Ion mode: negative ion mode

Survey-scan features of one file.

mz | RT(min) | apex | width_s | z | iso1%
407.031 | 2.59 | 2.8e2 | 3 | - | -
408.024 | 2.59 | 2.6e2 | 3 | - | -
479.037 | 2.59 | 2.5e2 | 3 | 1 | 18
477.021 | 2.59 | 1.8e2 | 4 | - | -
422.023 | 2.60 | 2.2e2 | 3 | - | -
382.097 | 2.66 | 1.6e2 | 3 | - | -
315.073 | 2.66 | 9.4e1 | 4 | - | -
374.055 | 2.68 | 2.6e2 | 2 | 1 | 19
322.090 | 2.69 | 1.3e2 | 4 | 1 | 16
404.004 | 2.84 | 1.4e2 | 3 | - | -
478.081 | 2.87 | 7.0e2 | 3 | 1 | 21
353.098 | 2.88 | 9.4e1 | 3 | - | -
727.189 | 2.98 | 2.9e2 | 3 | 1 | 34
386.054 | 2.98 | 2.2e2 | 3 | - | -
508.098 | 3.15 | 8.7e1 | 3 | - | -
323.131 | 3.16 | 4.5e2 | 2 | - | -
286.063 | 3.21 | 2.2e2 | 4 | - | -
153.017 | 3.21 | 1.0e2 | 2 | - | -
152.009 | 3.21 | 1.0e2 | 4 | - | -
625.034 | 3.21 | 8.3e1 | 3 | - | -
161.080 | 3.22 | 1.2e2 | 3 | - | -
371.097 | 3.23 | 8.8e1 | 4 | - | -
203.079 | 3.23 | 6.8e1 | 3 | - | -
137.007 | 3.26 | 6.1e1 | 50 | - | -
343.065 | 3.31 | 1.1e2 | 3 | - | -
551.171 | 3.31 | 1.1e2 | 3 | - | -
591.014 | 3.37 | 1.4e2 | 4 | - | -
493.091 | 3.39 | 1.8e3 | 2 | - | -
494.096 | 3.39 | 1.6e3 | 3 | - | -
428.101 | 3.39 | 2.3e2 | 3 | - | -
993.064 | 3.39 | 1.7e2 | 3 | - | -
496.095 | 3.39 | 1.3e2 | 3 | - | -
964.119 | 3.39 | 6.7e1 | 3 | - | -
450.046 | 3.40 | 3.6e2 | 4 | - | -
940.158 | 3.40 | 3.0e2 | 2 | 1 | 44
572.056 | 3.40 | 1.0e2 | 3 | - | -
1442.134 | 3.40 | 8.9e1 | 2 | 1 | 64
290.983 | 3.40 | 7.5e1 | 4 | - | -
447.682 | 3.41 | 6.0e2 | 2 | - | -
815.147 | 3.41 | 4.7e2 | 3 | - | -
948.017 | 3.41 | 3.8e2 | 3 | 1 | 33
895.105 | 3.41 | 3.3e2 | 3 | 1 | 45
447.547 | 3.41 | 3.0e2 | 2 | - | -
479.042 | 3.41 | 2.6e2 | 4 | - | -
388.070 | 3.41 | 2.5e2 | 3 | - | -
527.005 | 3.41 | 2.2e2 | 3 | - | -
919.075 | 3.41 | 1.3e2 | 3 | - | -
463.044 | 3.41 | 1.2e2 | 3 | - | -
817.152 | 3.41 | 1.2e2 | 3 | 1 | 30
933.061 | 3.41 | 1.1e2 | 3 | 1 | 45
918.090 | 3.41 | 8.2e1 | 3 | - | -
259.009 | 3.41 | 8.2e1 | 4 | - | -
248.843 | 3.41 | 6.5e1 | 3 | - | -
477.037 | 3.41 | 6.2e1 | 3 | - | -
451.047 | 3.43 | 2.3e2 | 5 | 1 | 21
223.056 | 3.44 | 5.9e2 | 3 | - | -
417.097 | 3.44 | 3.6e2 | 4 | - | -
137.017 | 3.44 | 1.5e2 | 2 | - | -
385.107 | 3.45 | 2.2e2 | 3 | - | -
160.037 | 3.50 | 7.6e1 | 3 | - | -
388.069 | 3.53 | 3.5e2 | 3 | 1 | 17
446.111 | 3.54 | 1.1e2 | 3 | - | -
755.197 | 3.56 | 2.0e2 | 3 | 1 | 35
508.091 | 3.70 | 1.5e2 | 3 | 1 | 22
247.057 | 3.70 | 7.9e1 | 3 | - | -
351.114 | 3.72 | 1.2e2 | 2 | - | -
739.196 | 3.75 | 5.3e3 | 3 | 1 | 32
838.123 | 3.75 | 2.1e2 | 3 | - | -
839.123 | 3.75 | 1.9e2 | 3 | - | -
792.112 | 3.75 | 1.1e2 | 3 | - | -
1133.299 | 3.75 | 1.0e2 | 4 | 1 | 45
802.204 | 3.75 | 6.3e1 | 3 | - | -
1085.286 | 3.75 | 1.5e2 | 2 | - | -
443.995 | 3.77 | 8.2e1 | 3 | - | -
450.049 | 3.80 | 8.3e1 | 2 | - | -
530.032 | 3.83 | 3.8e2 | 5 | - | -
509.976 | 3.83 | 6.8e1 | 4 | - | -
869.157 | 3.83 | 6.1e1 | 4 | - | -
385.086 | 3.84 | 4.1e3 | 2 | - | -
386.107 | 3.84 | 1.7e3 | 2 | - | -
824.138 | 3.84 | 7.6e2 | 4 | 1 | 53
247.056 | 3.84 | 7.0e2 | 3 | 1 | 18
1210.263 | 3.84 | 5.3e2 | 3 | 1 | 90
771.220 | 3.84 | 4.7e2 | 2 | 1 | 38
387.118 | 3.84 | 3.6e2 | 3 | - | -
871.152 | 3.84 | 3.5e2 | 4 | 1 | 41
206.053 | 3.84 | 3.1e2 | 4 | - | -
325.089 | 3.84 | 2.3e2 | 3 | - | -
224.063 | 3.84 | 2.1e2 | 4 | 1 | 12
421.086 | 3.84 | 1.6e2 | 2 | - | -
1157.353 | 3.84 | 1.2e2 | 2 | - | -
795.186 | 3.84 | 1.2e2 | 4 | - | -
860.118 | 3.84 | 1.1e2 | 4 | 1 | 75
295.079 | 3.84 | 1.0e2 | 3 | - | -
221.080 | 3.84 | 9.5e1 | 4 | - | -
179.067 | 3.84 | 8.2e1 | 3 | - | -
191.027 | 3.84 | 6.9e1 | 3 | - | -
1181.293 | 3.84 | 6.3e1 | 3 | - | -
811.291 | 3.84 | 6.2e1 | 3 | - | -
265.068 | 3.85 | 2.6e2 | 4 | 1 | 19
164.044 | 3.85 | 2.3e2 | 3 | - | -
769.212 | 3.85 | 2.0e2 | 3 | 1 | 40
551.168 | 3.85 | 1.9e2 | 5 | 1 | 29
607.159 | 3.85 | 9.3e1 | 4 | 1 | 42
501.075 | 3.85 | 8.2e1 | 3 | - | -
473.083 | 3.85 | 7.6e1 | 3 | - | -
809.191 | 3.85 | 6.6e1 | 2 | - | -
531.036 | 3.86 | 2.2e2 | 4 | 1 | 29
427.099 | 3.86 | 1.0e2 | 4 | - | -
593.143 | 3.88 | 3.1e2 | 3 | 1 | 28
431.185 | 3.88 | 7.7e1 | 3 | - | -
231.057 | 3.89 | 1.1e3 | 2 | - | -
232.070 | 3.89 | 2.0e2 | 3 | - | -
233.069 | 3.89 | 1.1e2 | 5 | - | -
549.080 | 3.91 | 2.0e2 | 3 | 1 | 26
479.053 | 3.92 | 1.4e3 | 4 | 1 | 14
873.155 | 3.92 | 3.7e2 | 3 | 1 | 44
493.055 | 3.92 | 2.7e2 | 4 | 1 | 24
575.972 | 3.92 | 2.3e2 | 3 | 1 | 25
955.123 | 3.92 | 1.6e2 | 3 | - | -
1008.039 | 3.92 | 1.3e2 | 2 | - | -
711.097 | 3.92 | 9.3e1 | 3 | - | -
525.040 | 3.92 | 8.1e1 | 5 | 1 | 29
509.048 | 3.93 | 3.0e2 | 3 | 1 | 24
506.114 | 3.95 | 2.8e2 | 3 | - | -
507.108 | 3.95 | 6.9e1 | 3 | - | -
1029.240 | 3.95 | 6.6e1 | 3 | - | -
341.099 | 3.96 | 9.0e1 | 3 | - | -
389.117 | 3.97 | 2.8e2 | 4 | - | -
551.170 | 3.97 | 1.8e2 | 3 | 1 | 24
193.047 | 3.97 | 7.9e1 | 3 | - | -
549.080 | 3.97 | 2.1e2 | 3 | - | -
577.148 | 3.97 | 1.5e2 | 3 | - | -
190.026 | 3.97 | 9.2e1 | 4 | - | -
385.100 | 3.98 | 1.9e3 | 3 | - | -
609.139 | 3.98 | 6.1e2 | 3 | 1 | 30
205.046 | 3.98 | 5.8e2 | 3 | 1 | 16
223.058 | 3.98 | 4.7e2 | 3 | 1 | 16
386.112 | 3.98 | 4.7e2 | 4 | 1 | 24
824.136 | 3.98 | 2.2e2 | 2 | - | -
247.058 | 3.98 | 2.0e2 | 4 | 1 | 16
473.997 | 3.98 | 7.8e1 | 4 | - | -
164.045 | 3.98 | 7.7e1 | 3 | - | -
325.091 | 3.98 | 6.6e1 | 3 | - | -
485.034 | 3.99 | 9.6e1 | 3 | - | -
722.113 | 3.99 | 6.9e1 | 4 | - | -
224.066 | 3.99 | 6.7e1 | 4 | - | -
681.231 | 4.00 | 1.5e2 | 3 | - | -
421.162 | 4.02 | 6.1e1 | 3 | - | -
431.185 | 4.03 | 4.2e2 | 4 | 1 | 22
389.118 | 4.03 | 1.6e2 | 4 | - | -
485.099 | 4.03 | 9.5e1 | 2 | - | -
385.182 | 4.03 | 3.5e2 | 2 | - | -
369.076 | 4.04 | 4.0e2 | 2 | 1 | 18
193.049 | 4.05 | 9.4e1 | 5 | 1 | 17
755.192 | 4.10 | 1.0e2 | 5 | - | -
825.236 | 4.15 | 6.2e1 | 3 | - | -
369.080 | 4.17 | 1.8e2 | 4 | - | -
460.125 | 4.17 | 1.3e2 | 4 | - | -
352.101 | 4.18 | 9.0e1 | 2 | - | -
389.121 | 4.19 | 6.8e1 | 5 | - | -
513.204 | 4.20 | 1.2e2 | 4 | - | -
209.043 | 4.20 | 1.1e2 | 3 | - | -
693.067 | 4.26 | 1.7e2 | 4 | - | -
1187.307 | 4.26 | 1.4e2 | 3 | - | -
647.053 | 4.26 | 8.3e1 | 3 | - | -
389.124 | 4.26 | 7.8e1 | 4 | - | -
593.135 | 4.27 | 4.6e3 | 4 | - | -
594.147 | 4.27 | 1.5e3 | 4 | 1 | 28
692.062 | 4.27 | 2.0e2 | 3 | - | -
322.090 | 4.28 | 2.0e2 | 3 | 1 | 25
915.268 | 4.28 | 1.5e2 | 3 | 1 | 42
968.181 | 4.28 | 8.9e1 | 3 | 1 | 84
402.085 | 4.28 | 7.2e1 | 2 | - | -
235.116 | 4.29 | 1.1e2 | 4 | - | -
696.147 | 4.29 | 7.9e1 | 3 | - | -
623.154 | 4.36 | 7.2e1 | 4 | - | -
753.221 | 4.38 | 1.2e2 | 4 | - | -
475.167 | 4.39 | 8.6e1 | 3 | - | -
521.196 | 4.44 | 7.0e1 | 4 | - | -
739.197 | 4.45 | 8.9e1 | 4 | 1 | 43
329.137 | 4.45 | 6.8e1 | 3 | - | -
797.316 | 4.47 | 2.1e2 | 4 | 1 | 42
813.309 | 4.47 | 1.5e2 | 3 | 1 | 45
477.046 | 4.52 | 3.0e3 | 3 | - | -
446.038 | 4.52 | 8.9e2 | 4 | - | -
481.057 | 4.52 | 8.5e2 | 4 | - | -
478.058 | 4.52 | 7.6e2 | 4 | - | -
482.058 | 4.52 | 5.9e2 | 4 | 1 | 20
447.045 | 4.52 | 5.9e2 | 4 | - | -
479.055 | 4.52 | 5.9e2 | 4 | - | -
509.048 | 4.52 | 1.3e2 | 4 | - | -
578.968 | 4.52 | 1.1e2 | 5 | - | -
575.976 | 4.52 | 1.1e2 | 3 | - | -
358.022 | 4.52 | 6.7e1 | 4 | - | -
1011.043 | 4.52 | 6.2e1 | 3 | - | -
448.062 | 4.52 | 5.3e2 | 3 | 1 | 29
464.065 | 4.53 | 1.8e2 | 4 | - | -
510.050 | 4.56 | 1.1e2 | 4 | - | -
512.044 | 4.56 | 8.4e1 | 4 | - | -
